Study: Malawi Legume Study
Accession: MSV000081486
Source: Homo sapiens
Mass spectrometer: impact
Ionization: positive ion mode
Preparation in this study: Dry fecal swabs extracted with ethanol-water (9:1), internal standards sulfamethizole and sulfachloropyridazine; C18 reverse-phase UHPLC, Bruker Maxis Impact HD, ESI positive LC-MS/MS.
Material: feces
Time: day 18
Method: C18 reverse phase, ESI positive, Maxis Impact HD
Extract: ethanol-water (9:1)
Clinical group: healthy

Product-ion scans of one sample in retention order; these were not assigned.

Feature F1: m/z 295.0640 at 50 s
<pre>
(113.9288 8)
(155.9456 8)
(181.1162 8)
(188.9833 9)
(234.0242 8)
(254.0389 11)
(272.0453 100)
(285.1880 9)
(290.0613 28)
(295.0636 53)
</pre>

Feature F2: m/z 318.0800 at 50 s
<pre>
(171.9583 21)
(236.0252 15)
(254.0388 29)
(272.0498 96)
(277.0524 13)
(290.0585 44)
(293.0260 19)
(295.0632 100)
(311.0344 21)
(313.0743 24)
</pre>

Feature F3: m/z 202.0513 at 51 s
<pre>
(84.9585 5)
(119.9746 22)
(122.0948 100)
(123.0960 11)
(128.9384 4)
(140.1070 10)
(163.1116 4)
(182.9959 5)
(191.9518 5)
(202.0545 9)
</pre>

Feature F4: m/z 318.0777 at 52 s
<pre>
(135.9396 23)
(168.0050 18)
(213.0714 16)
(236.0228 22)
(254.0417 20)
(272.0495 100)
(290.0580 51)
(295.0612 77)
(311.0360 28)
(313.0714 31)
</pre>

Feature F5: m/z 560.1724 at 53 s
<pre>
(122.0945 34)
(140.1038 12)
(170.9760 8)
(197.1022 8)
(202.0507 100)
(203.0558 23)
(205.0540 10)
(220.0605 27)
(381.1139 30)
(432.1181 8)
</pre>

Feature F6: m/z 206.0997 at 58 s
<pre>
(118.0651 12)
(132.0786 10)
(142.0648 3)
(143.0690 4)
(144.0825 14)
(146.0605 51)
(147.0651 3)
(159.0880 10)
(188.0709 100)
(189.0748 10)
</pre>

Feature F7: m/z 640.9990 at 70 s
<pre>
(83.0226 51)
(320.9103 46)
(345.8849 43)
(363.0791 54)
(410.2810 59)
(436.9844 46)
(496.4666 57)
(551.1365 48)
(564.9678 52)
(602.0210 100)
</pre>

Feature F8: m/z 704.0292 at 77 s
<pre>
(136.9935 9)
(317.8574 9)
(336.9519 9)
(417.9142 9)
(602.0271 11)
(622.0167 9)
(631.2707 9)
(644.0084 100)
(645.0029 13)
(645.4268 9)
</pre>

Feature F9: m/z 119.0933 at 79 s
<pre>
(76.9262 28)
(96.9973 31)
(119.0912 100)
</pre>

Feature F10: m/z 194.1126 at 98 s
<pre>
(107.0434 95)
(120.0168 69)
(132.9609 42)
(135.0430 100)
(141.9742 47)
(152.9628 47)
(156.9621 33)
(168.9518 58)
(170.9751 33)
(178.9890 55)
</pre>

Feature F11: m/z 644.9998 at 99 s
<pre>
(306.0442 100)
(322.9074 86)
(338.9983 75)
(371.0109 94)
(373.8513 78)
(432.8271 78)
(486.3799 78)
(508.9244 72)
(542.4254 78)
(602.0356 72)
</pre>

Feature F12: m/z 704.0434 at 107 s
<pre>
(310.9325 10)
(370.0260 10)
(464.9458 11)
(486.2218 10)
(500.7054 11)
(524.9237 9)
(606.3367 11)
(616.3672 10)
(631.4809 9)
(644.0103 100)
</pre>

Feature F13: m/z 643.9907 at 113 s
<pre>
(204.9135 77)
(268.9851 83)
(284.9206 71)
(332.1791 80)
(394.0044 91)
(508.7514 100)
(519.2148 94)
(540.0327 77)
(557.0433 77)
(620.5424 86)
</pre>

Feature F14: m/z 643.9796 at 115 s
<pre>
(239.1227 66)
(295.9695 62)
(363.4077 60)
(367.3653 70)
(374.0699 74)
(401.8583 60)
(412.7833 83)
(472.8465 66)
(558.9213 62)
(641.0083 100)
</pre>

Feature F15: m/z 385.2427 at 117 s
<pre>
(144.1149 10)
(192.9818 10)
(215.1394 100)
(216.1407 22)
(324.8669 9)
(326.0583 11)
(332.2250 12)
(343.8529 11)
(352.3653 9)
(357.3846 11)
</pre>

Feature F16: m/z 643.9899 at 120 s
<pre>
(141.0662 46)
(216.0430 44)
(331.3706 59)
(339.2189 54)
(392.9096 44)
(395.4769 52)
(431.7169 49)
(530.3179 49)
(602.0130 48)
(641.0037 100)
</pre>

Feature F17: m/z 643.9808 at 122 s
<pre>
(133.9730 66)
(204.0480 63)
(215.0222 100)
(218.9550 87)
(304.9464 76)
(407.8888 84)
(490.2136 66)
(491.7113 66)
(541.1819 84)
(641.0131 79)
</pre>

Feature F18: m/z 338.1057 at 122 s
<pre>
(132.9249 29)
(162.9890 31)
(176.1194 41)
(210.0587 35)
(228.8685 31)
(236.0779 31)
(239.0688 31)
(240.0020 28)
(289.0546 31)
(331.2144 100)
</pre>

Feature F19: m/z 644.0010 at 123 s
<pre>
(393.1777 23)
(424.6918 19)
(429.0813 21)
(459.7956 26)
(499.9028 19)
(521.8389 23)
(538.0909 20)
(544.9153 25)
(551.9792 25)
(641.0067 100)
</pre>

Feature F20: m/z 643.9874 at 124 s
<pre>
(335.1438 30)
(337.1080 23)
(518.0032 31)
(530.4142 28)
(533.3815 26)
(541.0703 27)
(587.7981 29)
(595.9028 33)
(623.0200 25)
(641.0026 100)
</pre>

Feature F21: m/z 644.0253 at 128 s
<pre>
(175.0109 70)
(240.0521 67)
(364.0346 65)
(382.0865 79)
(468.1938 86)
(472.9712 67)
(514.5021 65)
(548.9062 77)
(559.5630 84)
(602.0286 100)
</pre>

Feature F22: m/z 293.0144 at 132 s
<pre>
(85.0622 8)
(123.0377 8)
(139.0379 13)
(219.0887 10)
(235.0139 12)
(264.9474 11)
(271.0417 9)
(288.9808 7)
(291.0805 11)
(293.0108 100)
</pre>

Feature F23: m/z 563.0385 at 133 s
<pre>
(156.0120 12)
(271.0292 15)
(293.0158 100)
(294.0227 12)
(295.0048 10)
(311.0285 11)
(344.9990 6)
(362.9512 5)
(363.0090 7)
(460.9671 5)
</pre>

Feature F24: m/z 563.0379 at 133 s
<pre>
(271.0332 9)
(293.0130 100)
(294.0153 13)
(295.0084 11)
(311.0243 4)
(313.0210 5)
(344.9946 5)
(500.5721 4)
(521.9631 4)
(560.7434 4)
</pre>

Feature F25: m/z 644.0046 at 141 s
<pre>
(298.9988 6)
(339.3501 6)
(390.9064 7)
(404.3657 7)
(435.8589 6)
(494.8469 6)
(508.4292 6)
(602.0311 15)
(623.0306 6)
(644.0077 100)
</pre>

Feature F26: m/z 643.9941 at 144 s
<pre>
(418.9470 51)
(451.1533 44)
(458.0749 51)
(518.2126 47)
(548.6708 53)
(590.6686 41)
(604.0356 43)
(622.0327 77)
(638.8190 51)
(640.9937 100)
</pre>

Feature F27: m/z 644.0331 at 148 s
<pre>
(214.9666 53)
(298.8955 55)
(413.1623 55)
(429.2277 62)
(483.2239 59)
(517.9981 55)
(563.4015 69)
(578.9538 55)
(582.0375 66)
(641.0129 100)
</pre>

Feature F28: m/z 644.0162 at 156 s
<pre>
(235.1073 8)
(319.0252 8)
(467.9048 7)
(491.2566 8)
(496.5779 8)
(517.9961 8)
(548.8998 7)
(557.0380 10)
(602.0159 12)
(644.0089 100)
</pre>

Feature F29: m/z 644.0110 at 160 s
<pre>
(310.2989 8)
(393.7320 11)
(452.7532 8)
(477.0690 7)
(492.2210 7)
(514.3137 7)
(550.2303 7)
(554.8090 7)
(571.9683 8)
(644.0078 100)
</pre>

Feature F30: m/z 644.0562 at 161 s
<pre>
(189.0737 64)
(324.0027 92)
(376.0724 74)
(397.4494 72)
(512.5925 67)
(526.1972 90)
(597.0554 97)
(618.2852 90)
(641.0256 100)
(641.3254 69)
</pre>

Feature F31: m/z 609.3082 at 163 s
<pre>
(283.8912 10)
(351.0534 8)
(369.0258 11)
(403.0307 8)
(404.9259 12)
(431.5047 8)
(443.4442 10)
(467.1104 11)
(602.0150 9)
(609.3128 100)
</pre>

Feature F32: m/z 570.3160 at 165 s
<pre>
(323.0291 27)
(350.8571 33)
(374.9960 28)
(400.8854 23)
(409.0077 35)
(410.9975 23)
(461.9122 24)
(490.8107 24)
(561.4797 27)
(570.3193 100)
</pre>

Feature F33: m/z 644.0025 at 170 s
<pre>
(308.9206 95)
(337.1853 84)
(383.9008 84)
(475.0002 89)
(477.6728 95)
(537.0977 78)
(549.3783 100)
(591.5573 81)
(641.2492 92)
(641.4985 81)
</pre>

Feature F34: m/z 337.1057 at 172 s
<pre>
(87.0430 4)
(177.0606 4)
(205.0012 4)
(220.9193 7)
(243.0679 5)
(249.1017 4)
(261.1502 4)
(331.2237 15)
(333.2238 4)
(337.1067 100)
</pre>

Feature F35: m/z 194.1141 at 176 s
<pre>
(84.9629 8)
(95.0478 10)
(135.0225 19)
(135.0470 26)
(152.9828 8)
(153.0751 7)
(155.0281 7)
(170.9722 9)
(190.0686 9)
(194.1171 100)
</pre>

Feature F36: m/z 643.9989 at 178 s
<pre>
(312.1832 78)
(386.8814 70)
(466.4457 70)
(491.0918 72)
(520.1065 70)
(525.8634 70)
(532.4076 87)
(536.6673 87)
(575.5248 80)
(602.0281 100)
</pre>

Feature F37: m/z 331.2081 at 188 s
<pre>
(149.0616 17)
(161.0716 12)
(161.1014 10)
(167.0279 11)
(210.0288 13)
(213.0538 11)
(241.0348 11)
(275.1043 10)
(329.2414 11)
(331.2072 100)
</pre>

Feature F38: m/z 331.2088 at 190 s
<pre>
(149.0642 6)
(176.0053 5)
(199.0437 5)
(235.9030 5)
(246.9263 5)
(312.1293 4)
(318.8915 5)
(329.1591 10)
(329.1927 5)
(331.2093 100)
</pre>

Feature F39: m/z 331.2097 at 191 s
<pre>
(86.0871 8)
(149.0582 5)
(184.9639 5)
(191.1230 7)
(220.9653 5)
(287.9976 5)
(289.0432 5)
(322.1352 6)
(329.1893 13)
(331.2112 100)
</pre>

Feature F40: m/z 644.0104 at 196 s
<pre>
(177.0539 8)
(259.0037 9)
(338.0417 7)
(391.9630 10)
(457.2960 10)
(487.1357 7)
(489.8708 7)
(545.1078 8)
(641.0018 15)
(644.0080 100)
</pre>

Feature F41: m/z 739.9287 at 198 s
<pre>
(244.1295 100)
(245.1319 30)
(331.0764 11)
(354.1669 14)
(423.2930 16)
(504.2461 30)
(505.2515 15)
(552.3075 15)
(570.3239 12)
(739.9293 31)
</pre>

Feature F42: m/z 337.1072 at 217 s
<pre>
(116.9942 5)
(141.0121 5)
(180.9922 6)
(203.0636 6)
(249.1244 6)
(285.1183 6)
(306.6692 6)
(324.0444 10)
(328.3453 6)
(337.1049 100)
</pre>

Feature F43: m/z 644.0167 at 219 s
<pre>
(159.0782 10)
(161.1380 14)
(162.0744 13)
(213.0246 11)
(451.2231 10)
(505.0586 10)
(512.8071 13)
(605.8229 10)
(640.9984 21)
(644.0124 100)
</pre>

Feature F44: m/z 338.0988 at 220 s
<pre>
(115.0715 68)
(174.9894 63)
(179.0964 61)
(190.1271 61)
(202.1001 68)
(264.9655 63)
(288.1214 63)
(298.0642 100)
(300.0362 73)
(312.9116 66)
</pre>

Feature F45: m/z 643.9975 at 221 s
<pre>
(155.0129 84)
(254.9548 86)
(272.0241 88)
(412.0797 100)
(438.0306 81)
(461.4579 79)
(479.2432 88)
(487.2169 86)
(550.5121 74)
(580.9247 74)
</pre>

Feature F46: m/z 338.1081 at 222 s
<pre>
(163.9723 31)
(238.0972 18)
(250.8391 19)
(290.1056 16)
(306.1537 16)
(308.6736 17)
(313.2144 17)
(316.0956 18)
(323.0830 18)
(338.1095 100)
</pre>

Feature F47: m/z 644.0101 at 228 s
<pre>
(136.0782 9)
(217.1378 10)
(343.1362 13)
(411.1549 9)
(438.8218 8)
(480.1565 12)
(485.6700 11)
(639.5734 9)
(642.1419 10)
(644.0094 100)
</pre>

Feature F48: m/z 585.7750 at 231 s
<pre>
(227.1774 15)
(297.1316 10)
(343.1657 32)
(381.0713 10)
(423.0809 14)
(497.0840 27)
(565.2678 100)
(565.7584 37)
(574.2596 24)
(574.7729 12)
</pre>

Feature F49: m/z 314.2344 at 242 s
<pre>
(85.0256 13)
(86.0319 8)
(99.9896 6)
(149.0603 87)
(169.1189 6)
(256.1712 9)
(292.1232 7)
(295.2333 8)
(297.2281 9)
(314.2363 100)
</pre>

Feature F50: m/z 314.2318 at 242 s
<pre>
(81.0679 12)
(85.0259 53)
(135.1154 19)
(149.0579 100)
(158.9263 15)
(255.1604 19)
(256.1668 15)
(275.8917 13)
(279.9368 12)
(284.1835 12)
</pre>

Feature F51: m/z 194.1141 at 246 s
<pre>
(132.0444 24)
(135.0454 100)
(136.0498 29)
(137.0510 20)
(151.0840 31)
(151.9315 24)
(188.9528 36)
</pre>

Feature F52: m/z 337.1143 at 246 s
<pre>
(95.0896 64)
(202.9383 60)
(239.9368 55)
(262.0464 58)
(292.9029 75)
(304.0033 62)
(312.9700 66)
(313.2033 55)
(329.1741 100)
(331.2180 91)
</pre>

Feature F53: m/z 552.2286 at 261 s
<pre>
(190.9470 18)
(395.2326 17)
(396.2256 16)
(413.2374 52)
(414.2383 20)
(431.2445 18)
(493.1852 25)
(511.2046 32)
(529.2126 100)
(530.2182 48)
</pre>

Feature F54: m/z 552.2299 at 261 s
<pre>
(395.2259 34)
(413.2389 59)
(414.2403 13)
(431.2432 30)
(493.1949 30)
(494.1891 19)
(511.1978 39)
(529.2124 100)
(530.2177 27)
(552.2327 12)
</pre>

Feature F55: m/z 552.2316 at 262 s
<pre>
(269.1068 13)
(395.2292 30)
(413.2349 59)
(414.2430 15)
(431.2471 30)
(493.1884 42)
(511.2035 27)
(529.2139 100)
(530.2197 16)
(531.2119 14)
</pre>

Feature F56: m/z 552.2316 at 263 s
<pre>
(395.2276 23)
(413.2384 69)
(431.2509 25)
(449.2507 15)
(493.1994 20)
(511.2053 38)
(512.2065 12)
(529.2147 100)
(530.2133 30)
(531.2178 23)
</pre>

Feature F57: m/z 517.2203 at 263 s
<pre>
(107.0839 11)
(142.9387 100)
(177.0902 7)
(245.0751 7)
(337.1035 9)
(413.0067 7)
(415.0854 8)
(492.9605 7)
(501.0934 8)
(517.2187 34)
</pre>

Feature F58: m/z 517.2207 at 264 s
<pre>
(99.9918 12)
(124.0810 11)
(142.9067 10)
(142.9404 100)
(160.9503 14)
(229.9466 12)
(304.9968 14)
(357.2823 11)
(436.0735 11)
(517.2241 93)
</pre>

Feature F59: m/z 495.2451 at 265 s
<pre>
(221.9150 9)
(256.1585 10)
(273.1102 8)
(297.8927 9)
(397.2729 100)
(398.2676 12)
(398.3000 8)
(410.0663 11)
(415.2866 13)
(462.0913 10)
</pre>

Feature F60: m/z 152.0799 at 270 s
<pre>
(101.0308 100)
(110.9746 34)
(128.0268 65)
(129.0615 33)
(138.0005 33)
(138.0202 34)
(138.0659 77)
(141.0735 33)
(150.0735 49)
(152.0762 94)
</pre>

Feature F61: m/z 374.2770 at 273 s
<pre>
(159.1176 8)
(199.1488 7)
(227.1789 7)
(239.1797 6)
(245.1540 11)
(254.2031 8)
(355.2632 100)
(356.2675 37)
(357.2672 7)
(374.2821 9)
</pre>

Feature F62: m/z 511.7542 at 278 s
<pre>
(149.1383 9)
(279.0394 12)
(335.0312 11)
(481.0886 27)
(491.2449 10)
(491.7518 7)
(500.2442 100)
(500.7478 47)
(501.2479 13)
(511.7598 12)
</pre>

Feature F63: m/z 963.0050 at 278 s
<pre>
(185.0435 24)
(331.0993 54)
(415.1249 23)
(427.1217 49)
(445.1283 96)
(481.3622 26)
(507.1306 100)
(508.1273 35)
(635.4323 28)
(963.0112 26)
</pre>

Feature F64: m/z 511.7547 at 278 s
<pre>
(135.1185 16)
(171.0001 14)
(261.0324 11)
(279.0392 18)
(481.0723 16)
(500.2473 100)
(500.7486 44)
(501.2692 11)
(502.2468 10)
(511.7582 15)
</pre>

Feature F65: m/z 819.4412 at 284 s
<pre>
(180.9906 70)
(232.7829 65)
(548.7808 93)
(596.6435 80)
(615.2141 100)
(684.5784 68)
(724.5770 85)
(735.9102 85)
(779.2632 90)
(803.4601 98)
</pre>

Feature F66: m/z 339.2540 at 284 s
<pre>
(85.0272 9)
(175.0325 7)
(189.1314 10)
(196.9523 10)
(240.0115 7)
(260.9551 7)
(301.1411 7)
(318.0943 10)
(337.1087 100)
(339.2517 15)
</pre>

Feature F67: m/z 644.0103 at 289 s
<pre>
(392.8432 10)
(452.7233 8)
(457.8570 9)
(476.9903 9)
(481.0114 10)
(484.0403 10)
(579.9733 8)
(594.4119 9)
(608.6406 11)
(644.0142 100)
</pre>

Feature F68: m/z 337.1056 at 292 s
<pre>
(202.0124 9)
(218.0565 8)
(232.1163 8)
(237.0995 6)
(281.1107 6)
(314.1185 5)
(318.2509 5)
(320.1687 6)
(331.2142 7)
(337.1039 100)
</pre>

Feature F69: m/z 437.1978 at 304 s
<pre>
(126.9800 3)
(182.0654 4)
(262.9382 4)
(299.2605 5)
(352.8980 5)
(398.8839 6)
(401.7827 5)
(403.2201 4)
(412.0248 5)
(437.1960 100)
</pre>

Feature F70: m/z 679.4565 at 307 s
<pre>
(134.9264 4)
(313.2064 4)
(326.3199 5)
(360.9753 5)
(395.9015 5)
(408.2063 5)
(519.9651 5)
(622.0240 5)
(632.0525 4)
(679.4604 100)
</pre>

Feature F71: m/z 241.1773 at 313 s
<pre>
(84.9578 6)
(129.0535 6)
(165.0034 6)
(168.9944 11)
(176.9405 7)
(199.9760 6)
(218.1154 8)
(218.9449 8)
(237.0230 10)
(241.1777 100)
</pre>

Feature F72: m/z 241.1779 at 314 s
<pre>
(93.0657 6)
(95.0508 8)
(116.9973 6)
(139.0042 5)
(139.0778 5)
(148.9914 7)
(162.0069 6)
(224.1710 6)
(230.0014 6)
(241.1760 100)
</pre>

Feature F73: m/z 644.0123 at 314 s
<pre>
(207.0171 8)
(420.3384 8)
(441.4815 8)
(474.5572 9)
(476.6917 10)
(507.8511 8)
(559.0064 8)
(560.1434 8)
(637.2322 8)
(644.0118 100)
</pre>

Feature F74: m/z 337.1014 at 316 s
<pre>
(95.0889 6)
(133.0750 6)
(196.8592 7)
(310.1856 6)
(316.1347 7)
(318.1476 11)
(320.9203 9)
(326.1574 6)
(335.2242 7)
(337.1034 100)
</pre>

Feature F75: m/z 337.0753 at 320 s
<pre>
(181.0188 52)
(241.0348 56)
(247.1275 72)
(248.1259 66)
(257.1934 52)
(278.9453 69)
(305.1025 62)
(306.1357 55)
(316.2523 47)
(335.2020 100)
</pre>

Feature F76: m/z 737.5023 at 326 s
<pre>
(154.9354 2)
(244.9724 4)
(286.9782 2)
(311.1662 2)
(488.3322 2)
(495.5979 2)
(591.3599 2)
(593.9026 2)
(715.8818 2)
(737.5009 100)
</pre>

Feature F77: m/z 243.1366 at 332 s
<pre>
(95.0480 7)
(158.1110 8)
(176.9389 7)
(188.9970 9)
(191.0854 6)
(195.1063 10)
(207.1436 5)
(230.1312 6)
(237.9241 9)
(243.1342 100)
</pre>

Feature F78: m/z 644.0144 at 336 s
<pre>
(165.0504 11)
(346.0294 10)
(357.2397 13)
(388.9995 10)
(412.9119 9)
(507.1205 9)
(517.0872 9)
(533.0010 10)
(595.7752 9)
(644.0120 100)
</pre>

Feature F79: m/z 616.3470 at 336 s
<pre>
(125.9929 44)
(246.9213 36)
(269.9329 40)
(274.9307 38)
(288.9342 44)
(289.9453 40)
(313.2744 100)
(532.3071 39)
(540.0074 45)
(616.3547 95)
</pre>

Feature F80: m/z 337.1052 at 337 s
<pre>
(97.0273 18)
(111.0430 5)
(131.0329 6)
(179.1739 6)
(179.9719 6)
(199.0942 7)
(203.1492 5)
(235.1857 5)
(281.1443 8)
(337.1043 100)
</pre>

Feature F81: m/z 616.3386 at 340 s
<pre>
(188.0900 74)
(246.9226 43)
(247.9366 38)
(267.9439 36)
(313.2740 67)
(314.2802 43)
(532.3012 88)
(540.0021 100)
(598.3346 37)
(616.3470 69)
</pre>

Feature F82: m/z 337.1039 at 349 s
<pre>
(97.0243 8)
(115.0864 8)
(190.9359 7)
(215.8968 6)
(248.8463 6)
(287.0980 9)
(305.1102 7)
(317.1945 9)
(335.3955 7)
(337.1067 100)
</pre>

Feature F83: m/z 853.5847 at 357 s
<pre>
(476.2499 5)
(477.1534 4)
(496.7431 5)
(730.0032 4)
(741.0018 4)
(792.0528 6)
(806.1195 5)
(829.0288 4)
(851.6443 5)
(853.5847 100)
</pre>

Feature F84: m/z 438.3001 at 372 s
<pre>
(252.8960 6)
(266.2459 16)
(266.2769 29)
(267.2882 19)
(284.2927 15)
(335.0892 6)
(379.2027 7)
(395.2536 6)
(420.2875 10)
(438.3023 100)
</pre>

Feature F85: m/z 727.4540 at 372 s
<pre>
(115.0754 8)
(206.0902 8)
(271.1559 10)
(371.8269 11)
(409.9524 8)
(514.3088 8)
(586.2433 8)
(653.2432 9)
(661.6259 9)
(727.4619 100)
</pre>

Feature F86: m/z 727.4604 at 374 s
<pre>
(177.1411 5)
(184.1080 5)
(288.9197 4)
(375.2205 5)
(384.2596 5)
(584.0858 8)
(595.3256 5)
(641.2735 6)
(641.3458 7)
(727.4651 100)
</pre>

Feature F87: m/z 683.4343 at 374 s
<pre>
(199.1003 3)
(253.0460 2)
(299.1395 2)
(470.8650 3)
(487.6985 3)
(597.3250 3)
(617.5184 3)
(649.6923 2)
(680.9652 3)
(683.4346 100)
</pre>

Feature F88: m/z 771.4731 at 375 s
<pre>
(104.1050 7)
(145.0498 11)
(184.0755 8)
(189.0112 8)
(257.1217 9)
(288.1653 13)
(620.0192 9)
(671.3604 9)
(713.1263 8)
(771.4843 100)
</pre>

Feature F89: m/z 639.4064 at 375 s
<pre>
(171.0828 2)
(303.1243 2)
(349.2394 2)
(370.0157 2)
(493.9717 2)
(535.2939 2)
(583.6189 2)
(604.9974 2)
(625.4250 2)
(639.4069 100)
</pre>

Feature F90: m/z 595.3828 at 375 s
<pre>
(271.1510 3)
(283.0335 3)
(323.7256 4)
(445.3620 3)
(458.2234 3)
(509.2708 13)
(510.2793 3)
(511.2840 3)
(576.0238 3)
(595.3829 100)
</pre>

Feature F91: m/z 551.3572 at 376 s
<pre>
(199.0905 4)
(204.0902 4)
(239.0181 4)
(287.1507 4)
(298.0071 4)
(311.1854 4)
(353.1981 4)
(416.6723 4)
(465.2457 7)
(551.3557 100)
</pre>

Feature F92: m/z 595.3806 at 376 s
<pre>
(158.9729 2)
(183.0993 2)
(313.1479 2)
(454.1174 2)
(469.2433 1)
(492.7865 1)
(509.2761 3)
(541.5111 1)
(572.7368 2)
(595.3806 100)
</pre>

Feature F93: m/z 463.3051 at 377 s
<pre>
(127.0354 3)
(208.9907 4)
(272.9999 3)
(278.0204 4)
(294.3151 3)
(310.3103 3)
(377.1982 3)
(445.2060 3)
(446.3035 3)
(463.3044 100)
</pre>

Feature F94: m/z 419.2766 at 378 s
<pre>
(200.1092 3)
(214.8397 2)
(253.9340 3)
(314.2044 2)
(337.2007 2)
(347.2079 2)
(349.3142 2)
(357.2366 5)
(375.2721 3)
(419.2753 100)
</pre>

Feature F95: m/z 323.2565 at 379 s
<pre>
(115.0684 9)
(135.1321 7)
(163.2001 7)
(167.1419 8)
(212.9423 5)
(247.2432 6)
(265.2483 12)
(283.2644 19)
(321.2377 6)
(323.2550 100)
</pre>

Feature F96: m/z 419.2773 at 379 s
<pre>
(95.0838 6)
(184.0695 6)
(339.2205 22)
(341.2336 6)
(357.2314 17)
(375.2415 25)
(376.2425 5)
(389.1848 5)
(417.2267 9)
(419.2776 100)
</pre>

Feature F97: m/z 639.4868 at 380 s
<pre>
(321.2114 24)
(335.2340 4)
(339.2213 80)
(340.2249 21)
(357.2281 76)
(358.2355 14)
(375.2420 55)
(376.2482 10)
(431.2903 4)
(639.4850 100)
</pre>

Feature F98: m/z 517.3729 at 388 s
<pre>
(104.1150 12)
(184.0739 14)
(215.1094 10)
(249.9612 11)
(272.9006 11)
(362.3182 9)
(483.3607 10)
(514.3673 13)
(515.3315 9)
(517.3746 100)
</pre>

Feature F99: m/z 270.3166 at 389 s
<pre>
(81.0649 11)
(85.1010 14)
(123.1140 7)
(148.0083 7)
(159.1562 8)
(217.1950 7)
(222.9481 7)
(229.2180 10)
(254.2502 9)
(270.3188 100)
</pre>

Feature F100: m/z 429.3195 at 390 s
<pre>
(83.0838 9)
(128.0681 8)
(181.1607 8)
(225.9212 10)
(319.2978 8)
(354.3104 9)
(364.2670 10)
(407.3110 8)
(427.3445 12)
(429.3174 100)
</pre>

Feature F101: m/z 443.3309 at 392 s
<pre>
(127.0987 9)
(136.0765 10)
(144.1419 11)
(155.0091 8)
(205.0150 14)
(229.0450 9)
(308.0925 8)
(388.0979 8)
(441.2555 14)
(443.3327 100)
</pre>

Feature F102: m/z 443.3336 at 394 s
<pre>
(85.0298 10)
(144.9341 8)
(149.0563 7)
(218.0399 8)
(229.0505 12)
(311.7333 8)
(338.7720 9)
(340.2583 9)
(396.3227 7)
(443.3366 100)
</pre>

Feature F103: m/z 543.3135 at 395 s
<pre>
(85.1002 8)
(184.0721 7)
(200.9557 6)
(313.2774 13)
(342.2740 7)
(361.4166 6)
(497.3166 15)
(507.2287 6)
(524.7918 6)
(543.3116 100)
</pre>

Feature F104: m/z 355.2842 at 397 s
<pre>
(84.0781 12)
(85.1001 10)
(127.0769 9)
(294.8802 10)
(298.0392 11)
(299.9741 9)
(334.6861 8)
(339.3486 8)
(353.1821 8)
(355.2800 100)
</pre>

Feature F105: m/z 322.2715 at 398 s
<pre>
(144.9807 7)
(173.0730 5)
(230.9528 5)
(261.0946 11)
(276.1547 11)
(277.2204 6)
(298.9153 8)
(320.2145 6)
(320.2637 5)
(322.2708 100)
</pre>

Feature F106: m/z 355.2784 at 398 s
<pre>
(82.0728 6)
(153.9786 5)
(194.9539 5)
(235.1426 6)
(240.9106 6)
(272.8927 7)
(290.1851 5)
(331.3019 17)
(332.2957 9)
(355.2794 100)
</pre>

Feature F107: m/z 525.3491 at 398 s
<pre>
(184.0723 9)
(309.0629 10)
(341.3044 10)
(342.3073 13)
(395.1685 11)
(421.2701 10)
(450.1718 10)
(508.3099 11)
(522.3457 29)
(525.3495 100)
</pre>

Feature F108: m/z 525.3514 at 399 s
<pre>
(184.0724 16)
(215.1326 10)
(340.2949 13)
(341.3063 49)
(342.3137 10)
(421.2008 10)
(438.2373 12)
(522.2144 11)
(522.3536 10)
(525.3506 100)
</pre>

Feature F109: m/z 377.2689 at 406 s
<pre>
(174.0423 20)
(195.1267 100)
(229.9250 28)
(263.0936 21)
(269.0029 34)
(277.0301 23)
(286.9926 28)
(341.1537 21)
(342.1819 19)
(357.3237 25)
</pre>

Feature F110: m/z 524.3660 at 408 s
<pre>
(86.0936 6)
(125.0048 9)
(168.0219 6)
(184.0747 100)
(258.9360 5)
(339.2968 6)
(341.3035 19)
(342.3276 5)
(385.2965 5)
(467.8167 7)
</pre>

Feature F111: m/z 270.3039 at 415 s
<pre>
(84.9542 92)
(95.0848 75)
(165.0151 72)
(176.1555 100)
(179.1553 64)
(186.2142 83)
(202.8864 47)
(253.2331 61)
(254.2440 50)
</pre>

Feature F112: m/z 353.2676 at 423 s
<pre>
(85.0990 4)
(231.9007 6)
(291.2722 4)
(296.2665 4)
(325.9463 5)
(331.3010 15)
(337.2167 5)
(343.2704 4)
(351.2409 6)
(353.2672 100)
</pre>

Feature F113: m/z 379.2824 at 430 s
<pre>
(143.1192 5)
(237.1126 7)
(278.0864 6)
(332.2536 7)
(337.2030 17)
(338.2119 6)
(339.2184 6)
(365.8479 6)
(377.3101 6)
(379.2807 100)
</pre>

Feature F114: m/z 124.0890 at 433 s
<pre>
(84.0584 9)
(115.9608 4)
(124.0862 100)
</pre>

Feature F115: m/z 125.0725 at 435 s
<pre>
(79.0514 44)
(84.9613 100)
(102.9557 48)
(108.0909 28)
(116.9692 33)
</pre>

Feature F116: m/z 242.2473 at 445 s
<pre>
(84.0890 4)
(95.0788 4)
(154.1565 13)
(180.1275 7)
(203.9028 7)
(207.1319 7)
(207.1578 10)
(217.0785 4)
(224.2337 5)
(242.2504 100)
</pre>

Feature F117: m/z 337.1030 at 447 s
<pre>
(141.0220 5)
(195.0585 4)
(214.8761 3)
(294.7339 3)
(313.2076 3)
(320.1143 3)
(331.1784 4)
(331.2182 19)
(335.2047 4)
(337.1057 100)
</pre>

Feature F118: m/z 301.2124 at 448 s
<pre>
(86.1055 3)
(104.0779 3)
(111.1106 3)
(151.1512 3)
(184.8931 4)
(240.2378 8)
(258.2514 14)
(275.2584 4)
(276.2641 10)
(301.2102 100)
</pre>
